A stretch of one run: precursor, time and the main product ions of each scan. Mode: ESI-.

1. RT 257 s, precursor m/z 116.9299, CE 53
99.9269, 999 / 116.9300, 513

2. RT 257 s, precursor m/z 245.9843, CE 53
61.9884, 999

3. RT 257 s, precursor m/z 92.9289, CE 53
64.0067, 342 / 65.0145, 908 / 65.9986, 472 / 76.9807, 149 / 92.9286, 999

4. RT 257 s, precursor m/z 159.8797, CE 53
61.9884, 943 / 141.8693, 919 / 159.8800, 999

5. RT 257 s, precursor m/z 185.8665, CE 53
61.9883, 999 / 91.9920, 189 / 99.9268, 140 / 139.8739, 647 / 139.9044, 299 / 145.8922, 110 / 157.8846, 384

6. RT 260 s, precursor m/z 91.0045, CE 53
54.3262, 666 / 58.7124, 762 / 65.8059, 711 / 65.9483, 697 / 77.2964, 809 / 87.9360, 999 / 89.2042, 938

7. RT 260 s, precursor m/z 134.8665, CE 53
91.9911, 36 / 99.9268, 224 / 134.8668, 999

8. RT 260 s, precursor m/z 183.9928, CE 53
68.9958, 999 / 69.9992, 496 / 91.9896, 32 / 112.9870, 115 / 113.9906, 180 / 137.9069, 93 / 153.0204, 22

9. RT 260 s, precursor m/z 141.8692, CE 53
91.9882, 673 / 91.9935, 999 / 99.9267, 868 / 141.8696, 849

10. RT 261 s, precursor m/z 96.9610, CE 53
61.5559, 12 / 66.1924, 13 / 78.9595, 27 / 79.9578, 374 / 80.7168, 14 / 81.5678, 15 / 86.5212, 13 / 90.4786, 12
96.9611, 999

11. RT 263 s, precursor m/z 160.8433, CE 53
91.9910, 8 / 160.8434, 999

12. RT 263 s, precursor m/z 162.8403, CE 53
61.9883, 88 / 118.9939, 39 / 162.8405, 999

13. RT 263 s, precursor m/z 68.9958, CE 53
64.2178, 999

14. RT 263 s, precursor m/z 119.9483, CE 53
61.9883, 999

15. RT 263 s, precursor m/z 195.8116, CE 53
61.9884, 48 / 76.9703, 48 / 91.9914, 59 / 99.9270, 52 / 100.9272, 45 / 117.9304, 66 / 151.0978, 38 / 160.8435, 999
178.9041, 299 / 195.8118, 256

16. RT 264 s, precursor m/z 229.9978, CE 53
61.9884, 43 / 62.0795, 29 / 68.9958, 999 / 69.9992, 259 / 91.9908, 44 / 99.9269, 86 / 112.9872, 136 / 113.9904, 122

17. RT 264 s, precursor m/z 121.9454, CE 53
61.9884, 999 / 87.9560, 29 / 91.9915, 50 / 97.8734, 41 / 99.9265, 29

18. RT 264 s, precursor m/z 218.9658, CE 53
61.9884, 999 / 68.9958, 880 / 76.9704, 123 / 91.9931, 94 / 95.0785, 86 / 96.9610, 92 / 112.9869, 187 / 126.0219, 104
154.9491, 792 / 206.2269, 96

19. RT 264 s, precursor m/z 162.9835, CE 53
61.9883, 999 / 68.0190, 101 / 118.9938, 568 / 139.8404, 106

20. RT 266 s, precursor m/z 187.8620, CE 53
61.9884, 999 / 99.9270, 22 / 141.8694, 648 / 159.8800, 475 / 187.8622, 60

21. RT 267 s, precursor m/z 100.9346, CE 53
83.4030, 139 / 91.3879, 145 / 91.9930, 141 / 96.7675, 126 / 100.9345, 999

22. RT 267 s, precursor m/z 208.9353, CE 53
56.2509, 398 / 68.9959, 413 / 77.2274, 379 / 86.7174, 454 / 91.9904, 999 / 137.5992, 451 / 147.3284, 395 / 154.9488, 733
170.3541, 456 / 183.3319, 402

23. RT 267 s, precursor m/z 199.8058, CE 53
61.9884, 392 / 99.9268, 137 / 162.8401, 894 / 164.8374, 999 / 199.8064, 580

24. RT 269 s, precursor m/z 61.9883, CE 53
61.9883, 999

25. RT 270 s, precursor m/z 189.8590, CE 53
61.9883, 999 / 143.8665, 532 / 161.8771, 326 / 189.8591, 58

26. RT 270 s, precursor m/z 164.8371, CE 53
61.9886, 32 / 69.0862, 23 / 91.9922, 42 / 96.9610, 70 / 146.8935, 23 / 157.2029, 25 / 164.8373, 999

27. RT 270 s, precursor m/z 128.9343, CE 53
84.9438, 999 / 91.9890, 167 / 99.9272, 344

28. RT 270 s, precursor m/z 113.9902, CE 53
68.9958, 999 / 69.9992, 994 / 76.0821, 75 / 93.0060, 84 / 93.9889, 83 / 113.9900, 125

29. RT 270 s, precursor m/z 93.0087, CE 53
53.9033, 98 / 64.0068, 282 / 65.0146, 880 / 65.9988, 338 / 93.0105, 999

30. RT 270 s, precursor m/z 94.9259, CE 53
76.9707, 217 / 79.9576, 200 / 91.9910, 295 / 94.9261, 999

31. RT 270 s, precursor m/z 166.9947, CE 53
68.9959, 999 / 91.9900, 113 / 105.0959, 91 / 110.8744, 104 / 132.8691, 807

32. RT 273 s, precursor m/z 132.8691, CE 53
68.8980, 12 / 68.9958, 609 / 70.0732, 12 / 91.9922, 17 / 99.9269, 21 / 112.9868, 108 / 115.9221, 30 / 132.8692, 999

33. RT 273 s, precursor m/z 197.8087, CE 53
61.9884, 623 / 68.9959, 188 / 91.9922, 57 / 96.9610, 108 / 160.8434, 450 / 162.8405, 999 / 197.8093, 368

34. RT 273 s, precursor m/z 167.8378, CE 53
66.0098, 31 / 68.0143, 26 / 68.9957, 26 / 91.9889, 50 / 91.9944, 31 / 132.8692, 999 / 167.8380, 55

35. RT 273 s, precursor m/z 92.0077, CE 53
63.4206, 841 / 67.7261, 882 / 87.1721, 999

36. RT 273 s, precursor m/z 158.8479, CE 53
68.9958, 999 / 73.8852, 76 / 91.9896, 138 / 158.8481, 640

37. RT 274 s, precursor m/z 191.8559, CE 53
61.9883, 999 / 66.0098, 55 / 91.9924, 57 / 92.9988, 50 / 145.8638, 358 / 149.1113, 57 / 163.8744, 265

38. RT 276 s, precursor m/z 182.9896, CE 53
68.9959, 999 / 112.9872, 275

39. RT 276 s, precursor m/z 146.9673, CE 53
61.9883, 999

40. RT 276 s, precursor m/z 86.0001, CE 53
59.2677, 39 / 79.7302, 47 / 86.0002, 999

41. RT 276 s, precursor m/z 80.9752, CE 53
58.5170, 914 / 60.5046, 999 / 69.0697, 921 / 71.4950, 901 / 74.4419, 950 / 78.5899, 980

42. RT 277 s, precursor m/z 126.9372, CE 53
69.0254, 71 / 82.9465, 999

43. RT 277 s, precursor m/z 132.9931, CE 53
60.0789, 26 / 68.9959, 999 / 69.0900, 29 / 91.9924, 30 / 99.9272, 40 / 112.9872, 181 / 115.9223, 83

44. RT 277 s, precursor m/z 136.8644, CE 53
65.9988, 89 / 77.0686, 37 / 91.9893, 76 / 92.9211, 80 / 93.0354, 72 / 99.9268, 359 / 100.9165, 55 / 136.8641, 999

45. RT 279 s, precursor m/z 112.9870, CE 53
68.9958, 999 / 112.9870, 40

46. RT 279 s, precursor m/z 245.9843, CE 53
61.9884, 999

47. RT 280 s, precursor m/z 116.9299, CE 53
99.9268, 999 / 116.9300, 568

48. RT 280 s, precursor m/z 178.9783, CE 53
84.9912, 999 / 91.9915, 53 / 100.9269, 117 / 108.0287, 60 / 158.9528, 137

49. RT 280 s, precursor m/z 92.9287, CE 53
64.0069, 202 / 65.0145, 999 / 65.9986, 324 / 71.8835, 125 / 92.9288, 744

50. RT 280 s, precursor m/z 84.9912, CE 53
74.4115, 45 / 84.9912, 999

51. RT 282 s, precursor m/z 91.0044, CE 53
55.8582, 673 / 59.6761, 700 / 65.7562, 722 / 74.8467, 999

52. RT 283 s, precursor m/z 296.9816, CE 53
68.9959, 999 / 112.9871, 120 / 119.0514, 21

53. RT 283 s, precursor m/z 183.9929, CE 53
68.9958, 999 / 69.9992, 524 / 91.9902, 26 / 112.9875, 91 / 113.9904, 162 / 137.9071, 74

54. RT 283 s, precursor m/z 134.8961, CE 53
64.0694, 35 / 91.9887, 77 / 91.9939, 49 / 99.9269, 685 / 134.8960, 999

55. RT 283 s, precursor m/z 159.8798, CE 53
50.9812, 148 / 61.9885, 787 / 91.9905, 250 / 109.0626, 174 / 141.8692, 999 / 159.8800, 547

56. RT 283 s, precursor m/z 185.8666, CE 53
56.9729, 105 / 58.0301, 93 / 61.9884, 999 / 68.9724, 92 / 91.9911, 260 / 105.8660, 110 / 139.8739, 643 / 139.9041, 370
149.9861, 107 / 157.8849, 460

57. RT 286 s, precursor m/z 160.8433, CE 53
91.9921, 7 / 160.8435, 999

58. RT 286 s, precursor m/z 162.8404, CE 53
61.9884, 80 / 67.9058, 7 / 118.9939, 37 / 162.8405, 999

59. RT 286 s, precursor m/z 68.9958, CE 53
51.4421, 743 / 52.5141, 768 / 54.3110, 888 / 54.8763, 999 / 55.6638, 948 / 66.4379, 848

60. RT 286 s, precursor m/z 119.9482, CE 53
61.9883, 999

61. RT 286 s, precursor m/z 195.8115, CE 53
61.9884, 68 / 91.9912, 64 / 100.9271, 64 / 117.9296, 37 / 160.8433, 999 / 178.9042, 283 / 195.8118, 256

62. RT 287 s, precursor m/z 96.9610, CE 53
78.9595, 51 / 79.9578, 377 / 91.9907, 38 / 96.9612, 999

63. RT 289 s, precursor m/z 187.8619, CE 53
61.9883, 999 / 99.9268, 26 / 141.8695, 688 / 159.8800, 448 / 187.8621, 60

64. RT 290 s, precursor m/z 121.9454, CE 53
51.8184, 28 / 52.7828, 28 / 57.2472, 23 / 61.9884, 999 / 63.1608, 29 / 66.2139, 27 / 79.6240, 27 / 86.5058, 31
91.9909, 55

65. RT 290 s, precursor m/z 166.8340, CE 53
55.9365, 68 / 60.0675, 58 / 68.9958, 999 / 83.9342, 75 / 91.9901, 96 / 166.8350, 319

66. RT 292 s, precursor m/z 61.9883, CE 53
61.9883, 999

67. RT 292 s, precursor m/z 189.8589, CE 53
61.9884, 999 / 143.8665, 537 / 161.8770, 332 / 189.8592, 60

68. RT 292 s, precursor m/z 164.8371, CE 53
61.9883, 45 / 79.9572, 23 / 91.9906, 51 / 96.9609, 62 / 141.0802, 25 / 164.8374, 999

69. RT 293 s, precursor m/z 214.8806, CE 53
61.9883, 853 / 91.9905, 62 / 96.9620, 38 / 97.9845, 40 / 99.9271, 68 / 100.9269, 199 / 122.8955, 999 / 178.9041, 803
186.8994, 130

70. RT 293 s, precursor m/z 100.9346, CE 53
91.9906, 251 / 96.1014, 143 / 100.9347, 999

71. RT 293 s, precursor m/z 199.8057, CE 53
61.9883, 274 / 91.9921, 154 / 97.0698, 83 / 99.9270, 136 / 147.0166, 92 / 162.8405, 999 / 164.8374, 745 / 199.8059, 469

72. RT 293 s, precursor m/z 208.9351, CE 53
61.9883, 478 / 64.0960, 425 / 68.9011, 389 / 68.9959, 864 / 76.9091, 460 / 154.9492, 999 / 190.8605, 456 / 200.0252, 452

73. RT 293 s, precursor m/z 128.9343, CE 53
50.9066, 104 / 57.5297, 104 / 70.2796, 106 / 84.9436, 999 / 85.2202, 100 / 99.9267, 452

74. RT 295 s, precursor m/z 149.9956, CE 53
50.9496, 103 / 59.9083, 99 / 64.9032, 131 / 86.0857, 125 / 91.9928, 147 / 95.0426, 102 / 106.0058, 415 / 149.9958, 999

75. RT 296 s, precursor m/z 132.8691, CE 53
68.9958, 697 / 91.9911, 26 / 112.9869, 124 / 115.9219, 44 / 129.9461, 15 / 132.8692, 999

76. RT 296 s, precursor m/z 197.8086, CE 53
61.9884, 375 / 68.9960, 106 / 91.9903, 43 / 96.9611, 56 / 112.9866, 38 / 136.0675, 30 / 160.8433, 321 / 162.8404, 999
176.0044, 29 / 197.8092, 296

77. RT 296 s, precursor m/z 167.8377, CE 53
66.0097, 27 / 91.9907, 56 / 132.8693, 999 / 167.8384, 63

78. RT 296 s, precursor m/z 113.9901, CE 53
65.0084, 69 / 68.9958, 890 / 69.9992, 999 / 107.1370, 77 / 110.1463, 76

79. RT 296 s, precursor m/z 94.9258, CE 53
77.9032, 188 / 79.9581, 227 / 91.9913, 338 / 94.9260, 999

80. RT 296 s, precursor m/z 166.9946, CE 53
68.9958, 999 / 91.9933, 87 / 97.0868, 102 / 132.8693, 707

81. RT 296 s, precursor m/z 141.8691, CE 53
54.2834, 401 / 75.9005, 433 / 91.4549, 440 / 99.9268, 999 / 105.5874, 535 / 141.8695, 978

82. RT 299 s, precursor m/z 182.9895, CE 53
68.9958, 999 / 112.9871, 258

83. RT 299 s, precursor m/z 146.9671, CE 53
61.9883, 999

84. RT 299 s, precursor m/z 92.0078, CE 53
51.9274, 745 / 60.1266, 734 / 64.9299, 898 / 85.4273, 842 / 87.7539, 999 / 89.5215, 904

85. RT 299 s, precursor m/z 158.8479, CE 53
68.9957, 999 / 91.9903, 144 / 140.9833, 97 / 158.8475, 669

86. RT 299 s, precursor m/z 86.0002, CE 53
51.0239, 37 / 58.6040, 46 / 83.4966, 46 / 86.0002, 999

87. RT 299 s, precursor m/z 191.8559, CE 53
61.9883, 999 / 66.0097, 73 / 74.8987, 35 / 91.9902, 90 / 92.9990, 77 / 126.0210, 40 / 126.0716, 51 / 145.8638, 362
163.8739, 263 / 175.8278, 43

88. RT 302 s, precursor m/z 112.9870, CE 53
68.9959, 999 / 112.9870, 38

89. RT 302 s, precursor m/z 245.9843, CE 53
61.9883, 999

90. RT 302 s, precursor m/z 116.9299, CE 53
99.9269, 999 / 116.9300, 537

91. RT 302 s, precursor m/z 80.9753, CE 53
56.1222, 906 / 59.4486, 967 / 66.1004, 999 / 67.0539, 984

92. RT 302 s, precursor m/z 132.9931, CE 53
68.9958, 999 / 72.9932, 23 / 99.9267, 42 / 112.9871, 176 / 115.9220, 61

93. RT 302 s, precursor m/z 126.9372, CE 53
60.2254, 61 / 70.8553, 70 / 82.4158, 76 / 82.9466, 999 / 91.9911, 147 / 92.6634, 69 / 96.8296, 75

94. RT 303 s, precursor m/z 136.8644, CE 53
65.9986, 84 / 92.9210, 45 / 93.0356, 62 / 99.9268, 281 / 136.8641, 999

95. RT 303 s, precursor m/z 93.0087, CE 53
64.0068, 311 / 65.0146, 858 / 65.9986, 355 / 93.0103, 999

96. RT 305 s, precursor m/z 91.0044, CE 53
51.0333, 756 / 53.9975, 847 / 65.7415, 863 / 69.7758, 999

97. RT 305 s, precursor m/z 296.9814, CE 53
68.9959, 999 / 112.9870, 142 / 183.0131, 27

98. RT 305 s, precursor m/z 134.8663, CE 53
58.0217, 12 / 82.9382, 13 / 91.9921, 44 / 99.9269, 271 / 134.8668, 999

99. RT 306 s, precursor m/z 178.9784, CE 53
84.9912, 999 / 91.9896, 92 / 91.9945, 67 / 99.9269, 72 / 100.9270, 102 / 127.0780, 51 / 132.8910, 50 / 158.9520, 73

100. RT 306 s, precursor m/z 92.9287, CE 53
64.0066, 372 / 65.0144, 952 / 65.9987, 413 / 92.9290, 999

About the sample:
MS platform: Thermo Q Exactive Orbitrap
This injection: run type: blank
Data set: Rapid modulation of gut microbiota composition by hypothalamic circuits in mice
